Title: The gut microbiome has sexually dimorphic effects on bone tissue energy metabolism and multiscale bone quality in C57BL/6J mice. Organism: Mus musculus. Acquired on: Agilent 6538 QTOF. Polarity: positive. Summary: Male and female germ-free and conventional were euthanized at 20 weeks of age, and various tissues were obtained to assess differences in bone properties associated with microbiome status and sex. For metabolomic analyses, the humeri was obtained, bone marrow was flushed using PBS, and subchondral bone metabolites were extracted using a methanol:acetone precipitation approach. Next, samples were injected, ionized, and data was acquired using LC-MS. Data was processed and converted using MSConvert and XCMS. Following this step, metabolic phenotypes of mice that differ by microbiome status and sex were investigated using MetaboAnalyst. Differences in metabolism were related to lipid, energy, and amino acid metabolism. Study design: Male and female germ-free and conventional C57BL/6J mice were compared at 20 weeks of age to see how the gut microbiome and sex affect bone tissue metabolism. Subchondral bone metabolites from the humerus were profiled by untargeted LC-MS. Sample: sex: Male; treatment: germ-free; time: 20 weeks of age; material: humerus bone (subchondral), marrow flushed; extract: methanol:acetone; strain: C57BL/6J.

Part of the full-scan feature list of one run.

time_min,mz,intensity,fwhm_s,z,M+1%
4.34,113.105,6.3e3,8,-,-
4.37,717.353,6.7e4,8,1,36
4.37,392.199,3.8e4,11,-,-
4.37,354.244,2.7e4,12,1,19
4.37,201.928,1.4e4,29,-,-
4.37,670.356,1.2e4,10,2,67
4.37,176.159,9.1e3,8,-,-
4.39,205.153,3.7e4,10,1,12
4.39,210.043,1.4e4,12,-,-
4.39,436.224,1.3e4,11,1,27
4.39,662.366,1.0e4,10,2,91
4.39,696.429,1.0e4,10,-,-
4.39,724.459,8.9e3,8,-,-
4.39,242.012,6.9e3,19,-,-
4.41,701.385,3.4e4,10,1,35
4.41,362.189,2.2e4,10,-,-
4.41,226.037,1.3e4,8,-,-
4.41,362.685,9.1e3,8,-,-
4.41,162.047,7.4e3,16,-,-
4.41,146.077,6.6e3,12,-,-
4.46,169.983,5.8e4,20,-,-
4.46,185.958,3.2e4,16,-,-
4.46,126.019,1.2e4,19,-,-
4.46,114.891,7.1e3,40,-,-
4.46,362.235,6.2e3,7,-,-
4.48,376.228,3.1e4,10,1,22
4.48,420.247,1.4e4,16,-,-
4.50,464.278,6.4e3,10,-,-
4.52,170.028,1.6e4,7,-,-
4.52,154.056,1.5e4,7,-,-
4.52,136.045,1.5e4,8,-,-
4.57,684.376,8.3e3,7,-,-
4.57,166.083,8.0e3,18,-,-
4.57,453.164,7.8e3,16,-,-
4.59,120.078,1.3e5,19,1,12
4.59,136.074,3.3e4,19,-,-
4.59,103.053,2.5e4,8,-,-
4.59,226.043,1.9e4,10,-,-
4.59,123.042,1.6e4,20,-,-
4.59,137.106,1.5e4,113,-,-
